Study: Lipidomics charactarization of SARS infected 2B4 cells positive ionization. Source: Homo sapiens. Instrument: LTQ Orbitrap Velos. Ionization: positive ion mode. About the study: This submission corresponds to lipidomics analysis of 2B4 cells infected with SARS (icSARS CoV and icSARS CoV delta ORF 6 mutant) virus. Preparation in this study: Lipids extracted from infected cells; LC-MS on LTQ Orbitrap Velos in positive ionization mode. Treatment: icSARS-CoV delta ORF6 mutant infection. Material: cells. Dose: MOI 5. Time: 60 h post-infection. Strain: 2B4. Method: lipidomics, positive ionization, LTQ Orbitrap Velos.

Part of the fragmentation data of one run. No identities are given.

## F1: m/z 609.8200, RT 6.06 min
91.0574 48
149.0446 126
167.0552 38
221.0840 245
225.0417 18
239.0944 149
281.0504 122
285.0090 330
299.0611 194
344.9759 48
355.0692 999
400.9838 90
415.0352 69
418.9939 74

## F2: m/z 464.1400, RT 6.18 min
199.9482 103
234.8981 138
252.9092 303
270.9199 324
276.8792 283
293.9330 277
294.8890 422
311.9456 87
364.9054 255
388.8751 267
404.9391 999
406.9122 196
406.9518 103
446.0165 133

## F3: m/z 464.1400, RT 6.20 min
349.9626 48
369.8245 146
371.0117 36
387.9495 43
404.0917 65
422.0823 27
422.9125 292
429.2460 45
434.0430 32
437.1880 27
440.8943 72
446.0536 396
447.0594 999
447.7116 39

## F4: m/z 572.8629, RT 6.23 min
459.0882 257
478.7912 170
527.2285 81
528.2947 86
529.2618 176
531.0828 113
531.9289 258
537.2236 124
543.2413 133
554.4811 626
555.2234 999
556.0864 670
563.2425 129
563.8761 181

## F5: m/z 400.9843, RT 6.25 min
286.9808 134
299.2079 101
300.1973 356
301.1614 154
306.9533 137
329.2242 114
341.0627 143
359.9541 212
365.2684 108
371.2605 358
382.3082 203
383.1756 999
384.1064 331
386.0493 256

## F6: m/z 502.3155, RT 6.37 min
361.2017 247
388.0614 112
407.8415 143
415.1877 185
459.9114 99
460.8469 696
461.8505 689
467.2344 111
478.8702 181
479.8682 174
484.4385 784
485.2694 999
485.9196 211
493.8641 255

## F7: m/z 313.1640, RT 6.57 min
195.1069 999
204.9904 50
225.2099 48
237.0930 47
239.1008 30
253.1445 56
255.1589 225
257.1707 29
267.1904 64
271.1303 75
281.2153 39
285.1619 34
295.0958 519
296.1791 63

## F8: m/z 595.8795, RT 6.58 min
108.0442 999
209.0600 68
227.7709 80
232.7330 82
251.9584 71
281.1418 82
341.8665 90
342.8870 84
389.0842 85
406.3221 86
502.0994 194
520.9116 127
536.9481 119
578.0099 149

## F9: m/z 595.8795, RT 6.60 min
481.8511 195
501.8563 84
503.2827 77
549.3264 30
551.0897 46
554.8568 999
561.2849 54
566.2984 35
568.2866 34
572.8249 169
577.3174 153
578.1007 438
578.9195 898
587.1013 75

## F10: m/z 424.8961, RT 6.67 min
158.9327 999
310.1346 36
311.1178 69
331.0249 92
350.1134 45
379.2483 31
383.2351 30
384.0073 94
388.2321 55
389.2054 73
395.2662 45
406.1630 314
407.1628 584
408.0756 50

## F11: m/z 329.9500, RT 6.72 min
225.0992 48
253.0755 56
254.0092 63
255.1577 58
269.1463 56
283.1675 64
284.2072 65
288.9180 449
295.1768 65
301.1696 71
311.1916 571
312.0608 999
313.0984 902
321.1125 75

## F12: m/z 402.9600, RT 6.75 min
194.8758 14
195.0799 39
232.9385 11
270.2773 10
283.2624 83
284.2676 18
303.8758 12
327.8910 14
344.9761 74
345.9753 63
384.0600 24
385.0571 20
386.9316 61
402.9579 999

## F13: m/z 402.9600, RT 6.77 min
270.2848 83
283.2554 268
288.9705 197
308.8139 236
327.0255 74
357.1268 100
359.1638 140
362.0321 147
375.1375 96
384.2211 233
385.1729 999
386.0473 440
387.0833 106
388.0391 429

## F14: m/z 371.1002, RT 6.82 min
91.0574 148
149.0446 28
165.0882 18
266.9984 42
268.9779 66
281.0508 29
285.0090 999
299.0609 45
339.0360 24
355.0692 363

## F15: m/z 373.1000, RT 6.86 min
91.0573 173
93.0546 42
149.0448 24
189.1626 21
268.9929 54
270.9734 64
285.0091 270
286.0091 168
287.0060 999
301.0563 39
337.2302 24
352.6919 22
357.0667 538
367.3035 22

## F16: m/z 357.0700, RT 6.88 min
91.0574 186
92.0571 20
93.0541 39
108.0445 13
267.9950 10
268.9958 50
269.9775 27
270.9747 77
285.0092 306
286.0095 332
287.0063 999
341.0349 37
357.0669 882

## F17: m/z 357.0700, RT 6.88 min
135.0212 78
207.0362 56
257.1018 63
266.9897 316
267.9876 288
268.9706 999
285.0285 45
286.0244 47
287.0399 159
311.2299 45
338.2412 41
339.1758 304
340.1263 86
341.0115 125

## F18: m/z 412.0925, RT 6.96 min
298.1133 96
323.2318 189
329.9603 335
342.2193 77
351.3576 79
352.2446 86
366.2942 87
371.0789 71
377.1016 87
393.3359 175
394.2075 790
395.1256 999
403.1621 170
403.9451 88

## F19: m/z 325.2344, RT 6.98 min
151.0375 24
165.0629 76
209.0520 87
211.0849 381
230.9353 18
233.1615 35
251.1309 15
255.0778 999
269.1298 24
279.1432 75
290.1280 20
297.1939 15
307.1069 141
308.1306 43

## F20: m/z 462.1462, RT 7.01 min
367.9313 40
386.0244 19
402.4223 27
403.0739 27
418.1750 22
420.8161 87
427.1327 107
429.0133 22
432.1054 46
439.0156 22
444.1185 300
445.1010 999
445.8283 25
453.1386 41

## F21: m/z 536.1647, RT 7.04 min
149.0446 387
167.0550 140
221.0839 94
223.0631 81
225.0424 36
239.0945 56
281.0505 561
299.0610 999
326.9632 24
341.0163 63
344.9757 234
359.0276 143
415.0353 305
520.9171 102

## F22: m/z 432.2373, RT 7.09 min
318.8875 64
320.8971 428
321.9233 66
322.9012 290
341.9977 93
342.9498 132
344.0049 238
397.1738 112
402.2162 190
404.0747 59
414.1708 443
415.2006 999
423.0130 61
423.7823 72

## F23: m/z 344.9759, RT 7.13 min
250.7716 46
285.1284 27
288.3586 54
289.2682 36
299.1834 45
303.1147 26
309.2706 31
315.0262 40
317.1982 26
326.1303 131
327.1408 999
328.1167 129
328.9693 122
336.1277 26

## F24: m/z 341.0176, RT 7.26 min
267.1345 61
270.1769 117
271.1477 73
281.1722 119
285.2472 80
295.1803 80
297.1717 80
305.2006 70
313.1046 73
322.1664 170
323.1627 999
324.0550 229
325.0004 135
325.9786 125

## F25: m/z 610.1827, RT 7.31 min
91.0574 33
149.0448 130
167.0552 51
184.0726 35
221.0841 246
239.0945 127
281.0511 117
285.0091 333
299.0613 202
344.9764 66
355.0695 999
400.9833 78
415.0370 61
418.9939 71

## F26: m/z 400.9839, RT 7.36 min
281.2228 184
287.1718 84
300.1240 190
311.2790 104
331.1413 112
341.1540 80
355.2534 128
359.9949 108
371.2508 294
382.2923 170
383.1758 999
384.0468 224
386.0780 236
392.2161 103

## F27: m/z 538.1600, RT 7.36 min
149.0446 707
281.0507 571
282.0510 235
283.0477 597
299.0609 975
300.0619 458
301.0582 999
346.9726 354
417.0332 614
460.9503 914
478.9608 235
520.0229 455
521.9182 579
522.9155 494

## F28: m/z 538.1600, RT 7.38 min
281.0055 77
282.0135 33
283.0108 89
477.7945 88
495.9266 27
496.8261 126
497.8766 41
505.1103 327
514.7985 43
519.4252 77
520.1686 271
521.0983 999
521.9700 48
529.3748 32

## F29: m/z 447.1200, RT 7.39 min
119.0854 999
120.0887 363
121.0921 142
133.0644 284
134.0680 128
149.0452 110
149.0592 348
150.0627 238
151.0652 72
151.0741 98
233.1500 80
343.0137 167
360.0265 67
361.0246 381

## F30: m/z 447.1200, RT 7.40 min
119.0432 119
119.9874 64
174.8491 28
333.0873 33
343.0955 35
401.1615 43
405.7620 38
411.2727 44
417.2607 63
428.2837 98
429.1916 406
430.1815 85
431.0694 999
437.9444 33

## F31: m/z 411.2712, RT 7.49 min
133.1547 78
243.0579 102
265.2108 149
297.1188 121
351.1737 107
365.2670 645
367.2791 130
369.0802 156
369.9850 74
375.1661 84
383.2171 115
393.1844 999
394.1073 275
402.1770 147

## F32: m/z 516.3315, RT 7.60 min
209.0887 165
381.1490 185
403.1352 243
441.2211 249
457.1980 121
461.2340 330
475.8192 799
476.8299 148
487.3222 575
493.8598 155
499.1706 999
500.0868 741
500.8564 134
508.1970 268

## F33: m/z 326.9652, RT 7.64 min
132.9805 63
174.9736 75
211.1530 63
233.0725 77
250.9842 856
253.1189 75
256.1491 143
267.2044 63
269.1453 93
281.1573 367
297.0298 92
308.1797 157
309.1362 999
310.1824 99

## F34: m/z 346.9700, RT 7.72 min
108.0443 999
121.0280 26
158.9640 48
213.0545 34
237.1452 26
239.0832 34
254.0448 91
273.1227 130
305.1178 23
319.0965 42
329.0456 28
329.0766 34
329.1162 33
329.1756 22

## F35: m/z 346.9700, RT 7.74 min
108.0070 140
253.0501 54
273.2290 123
287.1067 69
289.1012 46
299.3053 68
300.9789 86
303.1277 106
311.0829 98
315.2268 53
319.2364 77
328.2352 102
329.1087 999
330.1546 131

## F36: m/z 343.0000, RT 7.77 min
239.1727 92
240.1969 230
243.1628 77
281.1257 535
282.1654 306
283.1861 92
297.1920 149
301.1437 69
307.2224 87
313.0005 294
324.1948 215
325.1579 999
326.0040 172
326.9644 712

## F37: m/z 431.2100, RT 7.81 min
119.0473 999
133.0187 93
135.0426 106
158.9521 74
251.1033 202
279.0758 531
293.0720 60
311.1316 238
318.9224 210
320.9097 447
343.0132 256
401.1888 97
413.1787 550
414.1678 60

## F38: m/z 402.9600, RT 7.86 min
283.2721 178
284.3087 96
288.9141 121
308.9767 195
325.1387 122
328.9931 97
333.2540 119
367.2690 173
375.1243 109
384.3540 464
385.1877 999
386.1652 270
388.0322 263
393.9117 104

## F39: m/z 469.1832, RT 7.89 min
271.1972 66
355.0482 679
375.0151 77
409.2576 79
413.1560 71
423.1681 130
425.1983 242
433.1753 86
434.2945 157
439.1803 226
440.9994 85
451.2419 999
452.1538 409
460.4605 270

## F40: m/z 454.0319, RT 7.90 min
101.0614 16
133.0644 31
243.1353 36
245.1530 26
259.0495 24
282.0719 20
341.1039 36
395.2151 999
416.4020 19
425.2252 167

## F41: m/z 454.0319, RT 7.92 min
341.2144 111
361.1474 112
375.0945 272
395.1896 739
411.1770 103
419.2717 67
420.1830 65
425.2133 999
427.2385 74
436.2248 197
437.2714 611
438.1744 105
438.8839 114
446.3748 97

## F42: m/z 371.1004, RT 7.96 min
91.0573 143
149.0446 32
266.9985 41
268.9773 78
281.0505 40
285.0090 999
299.0613 35
339.0384 24
355.0691 407
358.1849 10

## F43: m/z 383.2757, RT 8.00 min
165.0505 276
209.0572 259
247.1289 116
255.1302 17
269.1420 999
270.0482 17
279.2635 11
291.1424 22
313.1420 483
337.2070 55
365.1768 42

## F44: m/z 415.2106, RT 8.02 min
91.0541 26
109.0759 15
117.0163 15
119.0636 999
126.9981 66
132.9778 52
227.1395 20
247.0710 26
259.0943 17
277.0779 73
279.1869 30
295.0981 259
397.1949 134
398.0911 24

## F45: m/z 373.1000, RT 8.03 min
91.0573 190
93.0543 30
111.0449 27
129.0908 31
221.8370 24
268.9949 40
270.9748 74
283.2621 33
285.0088 215
286.0093 151
287.0062 999
301.0613 43
316.3206 61
357.0670 552

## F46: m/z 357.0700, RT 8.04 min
91.0574 195
92.0572 18
93.0541 32
108.0442 78
263.0444 16
268.0003 15
268.9948 55
269.9781 26
270.9752 74
285.0092 323
286.0097 329
287.0065 999
341.0350 29
357.0669 908

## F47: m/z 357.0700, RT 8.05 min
135.0209 103
267.0136 283
267.9821 238
268.9992 999
285.0342 57
287.0157 168
296.9708 67
311.1314 64
327.1311 57
329.2269 49
338.1678 52
339.1491 511
340.1724 77
341.0821 104

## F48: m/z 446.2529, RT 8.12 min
119.1250 21
335.0419 50
342.0143 29
363.9807 18
400.2284 17
402.1660 18
405.0463 42
410.1205 24
411.1301 31
415.2104 23
428.1665 193
429.1268 215
430.0674 999
437.5058 43

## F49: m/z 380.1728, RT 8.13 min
107.9669 126
180.9802 439
198.9898 285
265.1773 198
299.0168 999
309.2031 205
374.9176 71

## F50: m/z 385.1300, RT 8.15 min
165.0881 999
166.0804 87
166.0925 443
202.9619 125
209.1142 137
210.1183 76
220.9723 313
247.1665 55
248.1695 84
263.0447 64
269.1716 253
270.1751 386
271.1774 46
314.2010 47

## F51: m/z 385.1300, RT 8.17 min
165.0981 31
166.0562 16
209.0784 18
210.0849 19
220.9546 115
248.1774 13
269.1706 53
270.1763 102
271.1451 13
303.0413 999
313.2030 17
314.1880 50
315.1754 11
367.2180 51

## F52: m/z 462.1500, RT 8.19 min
378.9563 56
379.9830 590
402.0968 70
403.1026 37
416.2379 49
420.1780 41
420.8823 37
427.1186 62
431.1530 178
432.2227 45
443.2617 37
444.2474 370
445.0987 999
453.4970 54

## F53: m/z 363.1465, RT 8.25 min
151.0722 132
225.0910 57
233.1498 114
251.0464 999
269.0805 168
281.1719 89
293.0854 112
293.1728 93
307.1089 837
317.2086 82
326.9670 74
344.9757 574
345.1096 69
345.1418 72

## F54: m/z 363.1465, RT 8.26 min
247.0710 175
250.9974 52
293.1440 123
303.0921 72
307.0547 984
317.1412 125
319.1371 66
321.1762 61
327.0831 321
329.0827 66
331.2309 51
335.1871 70
345.0818 999
346.0712 123

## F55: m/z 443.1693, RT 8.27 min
105.0694 31
119.0853 287
121.0281 133
133.0645 999
147.0438 189
149.0593 46
158.9634 115
163.0385 41
233.1505 69
245.1500 35
349.0706 41
383.2153 148
413.2256 66
425.1006 118

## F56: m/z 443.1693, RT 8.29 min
119.0341 293
133.0268 212
158.9044 165
279.1073 189
293.0810 188
309.0861 67
349.1367 46
383.2311 56
397.2489 48
402.0375 100
407.2147 45
413.2332 174
425.1495 999
426.1816 130

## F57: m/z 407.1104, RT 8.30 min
198.9643 253
242.9540 610
281.0425 70
325.0321 999
407.1102 643

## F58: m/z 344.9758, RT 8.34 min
213.1701 43
285.1649 53
289.2147 98
298.2946 56
299.2002 60
301.0549 59
309.2515 108
313.0897 50
315.0366 50
317.2725 63
326.1615 132
327.1508 999
328.1764 176
329.0055 154

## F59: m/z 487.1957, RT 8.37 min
119.0233 999
303.1823 100
371.1926 64
373.2213 63
415.3566 52
417.2735 55
427.0421 48
441.3445 102
443.1980 80
451.3622 72
457.1415 78
469.2081 607
470.1178 175
478.1270 78

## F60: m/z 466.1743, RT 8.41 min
96.0511 52
181.0392 59
204.0685 50
212.8628 51
280.2676 51
294.3153 216
304.2863 51
312.0386 53
337.0204 193
361.3357 55
393.0849 999
448.1169 138
448.3177 56

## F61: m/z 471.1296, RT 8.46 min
119.1072 103
356.9917 69
371.2426 161
381.2988 69
401.2917 231
411.1999 72
415.2577 109
427.2585 84
435.3030 100
441.2499 527
443.1449 127
453.1409 999
454.1326 274
462.1811 120

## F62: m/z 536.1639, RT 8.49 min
138.0578 35
149.0446 421
167.0551 143
221.0840 99
223.0631 90
239.0948 51
281.0505 612
299.0610 999
341.0177 75
344.9758 236
359.0279 150
415.0353 333
460.9506 38
520.9171 294

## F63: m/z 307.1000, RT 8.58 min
120.9708 118
212.9617 147
223.1546 70
225.2040 65
233.2252 96
237.1211 180
247.0807 96
251.0322 730
261.2260 171
263.1691 209
277.2598 77
279.1747 163
289.1324 999
290.2292 77

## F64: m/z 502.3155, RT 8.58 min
119.0852 548
120.0887 174
121.0284 360
133.0646 271
133.0848 167
233.1515 287
234.1539 180
237.0647 189
395.0649 387
409.1047 187
442.2243 241
474.1095 248
475.0901 365
485.1227 999

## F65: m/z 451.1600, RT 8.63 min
331.1665 36
377.0963 20
387.1729 487
392.9979 14
394.0851 75
395.0812 999
405.2038 26
415.2917 18
419.1634 20
421.1702 14
423.2307 15
432.3163 21
433.1724 549
434.1957 72

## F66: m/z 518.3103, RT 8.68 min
377.1119 87
442.1279 93
461.3367 117
462.3128 245
477.8676 125
482.0988 91
483.1882 463
488.3144 114
490.2462 82
500.3435 921
501.2178 999
507.1961 98
508.9547 131
509.9151 168

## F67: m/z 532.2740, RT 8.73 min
303.2513 48
397.2423 29
411.1284 30
413.2084 63
415.3011 37
441.1974 256
453.2741 84
459.1988 140
471.3344 49
497.2744 999
504.1808 57
514.3774 184
515.2534 826
515.9536 42

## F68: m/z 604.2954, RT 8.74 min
375.1140 24
467.2298 38
469.2423 99
485.1791 104
487.2448 48
497.1989 29
513.1990 440
525.2614 69
531.1669 116
543.2161 103
569.2576 999
586.3173 76
587.2607 527
587.8715 26

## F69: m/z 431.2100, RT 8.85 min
119.0408 817
135.0075 116
223.1298 162
251.1067 276
267.1057 161
279.1162 111
281.0996 84
293.0749 84
311.1241 180
318.9936 105
320.1312 109
320.9248 109
343.0118 80
413.2053 999

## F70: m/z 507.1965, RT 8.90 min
293.0881 14
427.1393 328
447.1965 15
451.1385 29
461.3018 17
471.2369 22
472.1508 85
477.1623 28
488.3318 17
489.2562 100
490.1482 999
491.3138 14
498.0590 17
498.8412 16

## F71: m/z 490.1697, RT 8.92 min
119.0178 999
133.0015 239
246.0207 142
265.0793 169
295.0526 139
299.1292 104
340.1575 153
396.1394 427
413.2202 241
427.1394 189
444.1537 292
455.2186 185
472.1602 818
473.2012 289

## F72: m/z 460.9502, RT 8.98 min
238.0451 165
367.0989 182
387.2615 79
401.1945 95
404.3169 90
405.2193 156
415.2788 131
425.2394 110
431.2100 110
433.2892 82
442.2249 289
443.1833 999
444.1335 332
452.4586 106

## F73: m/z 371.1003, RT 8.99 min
91.0573 142
142.9113 13
149.0444 36
163.8004 11
165.8690 12
222.8721 11
266.9970 43
268.9778 69
281.0509 30
285.0089 999
299.0609 64
339.0350 18
353.1724 23
355.0689 396

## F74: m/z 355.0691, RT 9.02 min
266.9544 999
268.9332 27
284.9570 137
294.2980 17
299.2018 34
308.9419 23
311.1793 15
313.3232 17
319.1477 21
325.1049 59
327.1943 28
337.1655 277
338.2476 61
339.0392 73

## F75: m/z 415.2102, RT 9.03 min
91.0505 30
119.0510 999
126.9559 70
133.0040 57
151.0308 23
229.0377 39
230.0228 39
247.0413 31
259.0132 21
277.0504 73
279.1485 44
295.0619 279
397.1497 140
398.1233 108

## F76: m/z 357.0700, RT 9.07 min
266.9874 270
267.9934 214
268.9743 966
285.1343 75
287.1012 215
297.1886 85
301.2177 79
311.1624 231
321.2096 278
327.0338 100
329.1689 89
339.1425 999
340.1768 104
341.0435 106

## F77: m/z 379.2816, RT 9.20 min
227.0736 25
233.1300 48
265.1394 999
265.9177 25
279.1157 18
303.2143 174
309.1847 561
323.1064 21
333.2167 142
343.2142 34
349.2706 87
351.2052 22
361.1632 193
362.1229 63

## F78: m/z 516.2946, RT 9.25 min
405.1481 94
411.2912 76
429.1744 172
456.2344 95
459.2324 410
460.2317 880
470.2340 148
473.2860 85
481.1348 334
486.2454 89
488.2306 78
498.2491 787
499.1869 999
507.2868 127

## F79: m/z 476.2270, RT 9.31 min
119.0069 76
135.0238 51
237.9070 35
339.1158 28
382.1562 87
399.1525 86
413.1977 25
420.2227 136
430.2607 29
431.1768 48
441.1407 74
458.2613 105
459.1705 999
459.7971 46

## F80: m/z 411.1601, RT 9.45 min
111.0288 124
133.0034 999
237.0591 121
243.0485 649
261.0441 216
265.0740 87
277.1197 87
293.2011 108
305.0877 101
317.0709 277
355.1443 166
383.2035 54
393.2062 364
394.2718 76

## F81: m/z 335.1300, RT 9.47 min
107.0138 61
133.0341 95
213.0540 84
241.0690 999
253.1109 43
265.1114 135
271.2076 119
289.1796 102
293.0814 49
299.1617 63
307.1158 61
316.1578 66
317.1561 564
318.1106 54

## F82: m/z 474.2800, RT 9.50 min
133.0470 113
279.1204 127
340.1528 116
397.1760 131
411.1522 103
414.1573 103
415.2025 445
418.2067 159
428.1814 550
429.1198 150
439.2512 288
456.1748 830
457.1526 999
465.3683 152

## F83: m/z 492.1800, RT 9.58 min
279.0767 66
297.0768 87
298.2381 120
358.0607 127
415.1762 113
429.2091 131
436.2747 84
446.1805 242
457.2414 202
474.2014 619
475.2225 999
476.0710 74
483.2693 76
483.8922 67

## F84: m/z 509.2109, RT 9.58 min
119.0853 48
121.0286 25
133.0648 41
184.0736 32
226.1792 66
270.2049 31
272.0869 39
409.1457 71
424.1696 999
431.1903 35
453.1723 586
465.1902 31
481.1978 49
509.2127 887

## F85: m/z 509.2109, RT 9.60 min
424.1477 315
429.1407 58
453.1457 709
463.1926 72
465.2707 83
473.3897 79
474.1840 251
477.2346 51
479.1936 54
481.2611 81
490.3964 94
491.2547 791
492.1866 999
500.0449 72

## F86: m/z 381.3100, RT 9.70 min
220.1706 18
245.0716 18
293.1927 21
311.1684 84
321.1602 19
328.2309 191
329.2075 101
335.1602 64
345.1773 45
346.2420 788
347.2174 96
353.1057 37
363.2323 913
364.2425 999

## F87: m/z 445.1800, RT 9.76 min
107.0490 90
111.0440 32
119.0853 311
133.0645 816
149.0594 999
195.1376 102
211.0748 32
245.0359 62
281.1739 39
295.1899 515
341.0166 61
347.1277 32
351.0780 62
359.0280 117

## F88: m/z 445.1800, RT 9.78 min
119.0476 76
133.0178 81
149.0424 161
279.1150 452
281.1265 87
295.1430 256
325.1573 58
339.2021 120
357.2437 131
409.1979 81
426.2992 69
427.2077 625
428.1872 154
429.1183 999

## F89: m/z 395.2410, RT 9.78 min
101.0597 50
133.0645 119
167.1038 79
175.1114 40
201.0756 54
211.1297 166
221.1168 392
233.1503 85
277.1792 42
281.2077 122
321.2029 75
325.2344 65
339.1794 45
395.2438 999

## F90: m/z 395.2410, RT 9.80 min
221.0765 189
228.0345 89
235.1155 82
277.0937 92
281.1629 169
321.2226 108
325.2525 169
339.1658 171
349.1561 291
359.2402 98
363.1285 112
367.1521 97
377.1965 999
378.1335 167

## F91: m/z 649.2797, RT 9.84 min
420.1737 116
512.1885 442
514.2240 234
530.1837 549
532.2320 170
558.1736 999
576.1796 868
588.3549 108
613.2063 42
614.2667 293
619.5959 59
630.5730 51
631.3617 204
632.3155 404
